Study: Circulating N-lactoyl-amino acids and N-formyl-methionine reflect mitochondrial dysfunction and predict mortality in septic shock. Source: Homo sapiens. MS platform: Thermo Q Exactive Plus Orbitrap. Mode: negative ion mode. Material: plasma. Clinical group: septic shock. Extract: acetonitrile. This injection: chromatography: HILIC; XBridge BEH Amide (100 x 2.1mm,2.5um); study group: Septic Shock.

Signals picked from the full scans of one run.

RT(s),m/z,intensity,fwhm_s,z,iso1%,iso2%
277,92.035,5.3e6,10,-,-,-
277,75.009,2.9e6,10,1,2,2
278,394.029,6.9e6,7,1,15,8
278,350.039,4.9e6,7,1,14,9
278,151.007,3.6e6,7,1,4,4
278,454.050,3.4e6,7,1,18,8
278,239.025,3.4e6,7,1,8,4
278,171.041,1.5e6,6,1,6,-
279,176.093,2.3e6,6,1,8,-
279,534.167,1.1e6,13,1,28,-
279,196.058,9.5e5,12,2,17,-
284,92.035,4.1e6,18,-,-,-
285,879.895,3.8e6,7,1,24,-
285,819.874,2.4e6,7,1,22,4
285,199.098,9.1e5,6,1,8,-
286,180.067,1.4e7,7,1,10,-
286,855.851,9.7e6,11,1,21,34
286,882.869,1.4e6,13,1,23,5
289,139.026,2.7e6,14,1,4,-
289,165.005,1.7e6,10,1,5,-
290,182.032,2.1e7,10,1,6,1
292,116.072,3.8e7,6,1,0,-
292,117.075,2.0e6,6,1,7,-
293,128.035,3.3e7,6,1,0,1
293,146.046,5.9e6,6,1,6,-
293,308.099,2.0e6,14,1,12,-
293,129.039,1.9e6,6,1,10,-
295,124.007,5.3e6,15,1,2,4
295,944.888,3.0e6,5,1,24,8
297,105.019,1.9e6,4,-,-,-
297,331.072,9.6e5,6,1,11,-
299,169.062,2.9e6,9,1,8,-
301,128.072,4.6e6,6,1,7,-
301,245.140,1.2e6,7,1,15,-
301,245.044,1.1e6,9,1,7,32
302,114.056,3.6e7,7,1,5,-
302,105.019,6.6e6,6,1,4,1
302,180.034,2.4e6,8,1,4,29
302,82.954,1.1e6,15,-,-,-
302,360.097,9.4e5,7,1,12,-
303,141.017,8.8e6,46,-,-,-
303,74.024,8.7e6,3,-,-,-
303,294.120,8.7e6,6,1,13,-
303,300.140,5.2e6,6,1,7,-
303,243.124,2.1e6,6,1,12,-
303,287.052,1.6e6,6,1,12,-
303,175.025,1.5e6,19,1,9,-
303,184.098,1.5e6,9,1,10,-
303,95.014,1.4e6,3,-,-,-
303,308.135,1.4e6,5,-,-,-
303,242.052,1.4e6,16,1,9,-
303,196.059,1.4e6,6,-,-,-
303,248.072,9.3e5,15,-,-,-
303,314.156,8.9e5,5,-,-,-
304,149.055,7.9e6,5,-,-,-
304,217.048,6.3e6,7,1,9,40
304,90.019,3.2e6,5,-,-,-
304,351.141,2.5e6,6,1,11,-
304,171.078,2.3e6,7,1,7,-
304,199.098,2.2e6,7,1,10,-
304,357.161,1.6e6,5,-,-,-
304,185.057,1.5e6,6,-,-,-
304,175.073,1.3e6,6,-,-,-
305,215.033,1.7e8,14,1,7,34
305,221.053,1.0e8,13,-,-,-
305,89.025,5.1e7,9,-,-,-
305,223.050,3.4e7,13,1,0,1
305,92.035,2.8e7,6,-,-,-
305,101.025,2.0e7,6,-,-,-
305,71.014,2.0e7,7,-,-,-
305,181.072,1.7e7,7,1,7,1
305,220.050,7.3e6,13,-,-,-
305,131.035,5.8e6,7,-,-,-
305,222.062,5.5e6,13,1,8,3
305,228.082,3.6e6,13,-,-,-
305,401.698,3.5e6,6,2,46,-
305,311.666,3.2e6,6,2,42,-
305,222.047,2.3e6,12,-,-,-
305,404.708,2.3e6,6,2,36,-
305,177.041,2.1e6,17,1,8,-
305,401.130,1.7e6,6,1,15,-
305,114.028,1.6e6,6,-,-,-
305,269.088,1.4e6,12,1,20,-
305,491.730,1.2e6,6,2,46,-
305,407.151,1.0e6,5,-,-,-
305,494.740,1.0e6,6,2,41,-
306,247.051,1.5e7,6,1,7,5
306,132.030,1.3e7,7,1,4,-
306,95.014,2.3e6,5,1,11,-
306,145.062,1.2e6,7,-,-,-
308,139.051,3.6e6,3,1,15,-
308,196.073,2.2e6,6,-,-,-
308,114.020,1.9e6,7,-,-,-
309,155.046,3.1e7,10,1,6,-
309,197.082,6.3e6,6,1,9,14
309,85.030,5.6e6,9,1,5,16
309,311.110,1.9e6,6,-,-,-
309,319.115,1.6e6,6,-,-,-
309,131.046,1.6e6,5,-,-,-
309,342.123,1.5e6,6,-,-,-
309,317.130,1.3e6,6,-,-,-
309,88.041,1.0e6,6,-,-,-
309,275.108,8.9e5,12,-,-,-
310,101.025,2.7e7,5,1,4,1
310,119.035,2.3e7,12,1,5,1
310,149.046,1.4e7,9,1,5,1
310,149.055,1.0e7,8,-,-,-
310,184.073,4.2e6,13,-,-,-
310,95.014,2.9e6,6,1,9,-
310,83.014,1.3e6,12,-,-,-
310,310.097,1.2e6,6,1,15,-
310,117.038,1.2e6,12,-,-,-
310,73.030,1.1e6,15,-,-,-
310,166.062,9.2e5,12,-,-,-
311,179.056,1.1e8,12,1,7,1
311,185.076,6.5e7,12,1,0,2
311,89.025,6.3e7,9,1,3,2
311,113.025,3.9e7,12,1,6,1
311,92.035,3.6e7,7,-,-,-
311,71.014,2.7e7,7,1,4,3
311,161.046,2.4e7,12,1,7,1
311,118.041,2.4e7,12,-,-,-
311,74.024,2.0e7,10,-,-,-
311,143.035,1.7e7,12,1,6,1
311,105.038,1.5e7,12,-,-,-
311,167.066,1.5e7,12,-,-,-
311,123.048,1.4e7,12,-,-,-
311,239.077,1.4e7,12,1,9,2
311,245.098,8.6e6,12,1,3,2
311,87.009,7.4e6,12,1,4,3
311,131.035,7.3e6,6,1,6,-
311,474.134,4.3e6,6,1,23,-
311,136.052,4.2e6,12,-,-,-
311,365.140,4.1e6,12,1,8,3
311,245.078,3.6e6,6,1,13,-
311,359.120,3.5e6,12,-,-,-
311,154.062,2.6e6,12,-,-,-
311,75.009,2.1e6,7,-,-,-
311,125.024,1.9e6,12,1,8,-
311,100.031,1.7e6,12,-,-,-
311,368.049,1.4e6,6,-,-,-
311,371.160,1.3e6,9,-,-,-
311,117.019,1.0e6,8,-,-,-
312,135.030,1.2e8,9,1,0,1
312,72.993,5.7e6,13,1,3,19
312,136.033,5.4e6,9,-,-,-
312,90.019,4.3e6,9,-,-,-
312,253.057,2.0e6,13,-,-,-
312,173.057,1.7e6,9,-,-,-
312,324.073,1.2e6,5,-,-,-
312,315.094,1.1e6,9,1,13,-
313,373.126,7.9e6,16,1,8,3
313,367.105,6.8e6,16,1,15,3
313,379.146,2.4e6,16,-,-,-
313,366.109,2.0e6,15,-,-,-
313,372.130,1.7e6,16,-,-,-
313,102.056,1.5e6,6,-,-,-
313,259.077,1.2e6,14,-,-,-
315,400.112,1.3e6,5,1,17,-
316,329.088,2.4e6,5,1,14,-
317,167.021,9.4e7,6,1,6,1
317,182.032,1.2e7,6,1,5,-
317,166.013,4.5e6,6,1,17,-
317,256.991,2.1e6,8,-,-,-
317,139.026,1.5e6,6,-,-,-
317,168.019,1.4e6,6,1,5,-
317,116.929,1.2e6,16,-,-,-
317,249.024,1.1e6,6,1,8,-
318,335.050,2.3e7,5,1,10,1
318,165.006,4.5e6,5,1,5,17
318,357.032,2.6e6,5,1,10,-
318,183.016,2.4e6,6,1,5,-
318,315.042,2.1e6,6,1,12,-
318,323.079,1.8e6,6,1,11,-
318,303.059,1.4e6,5,-,-,-
318,329.100,9.7e5,6,-,-,-
319,165.041,1.4e6,6,-,-,-
322,159.078,1.2e6,5,-,-,-
325,156.983,1.3e6,14,-,-,-
325,143.035,1.0e6,4,-,-,-
327,142.975,2.8e6,5,1,6,-
327,114.980,2.5e6,6,-,-,-
327,187.002,1.1e6,15,-,-,-
328,156.986,1.9e6,13,-,-,-
328,157.057,1.2e6,8,-,-,-
328,392.880,1.0e6,18,1,13,-
329,450.922,1.6e7,9,1,10,27
329,548.899,6.2e6,8,1,13,32
329,139.976,5.3e6,14,1,3,8
329,310.935,4.7e6,14,1,7,22
329,408.912,3.9e6,12,1,10,28
329,686.811,1.2e6,10,1,18,52
329,588.834,9.7e5,13,1,13,38
330,156.991,3.0e8,14,1,4,8
330,352.945,3.2e7,10,1,8,21
330,254.968,1.7e7,12,1,7,14
330,646.876,2.1e6,8,1,21,43
330,506.888,1.9e6,12,1,12,34
331,384.982,4.3e6,7,1,7,20
331,482.959,2.8e6,6,1,7,28
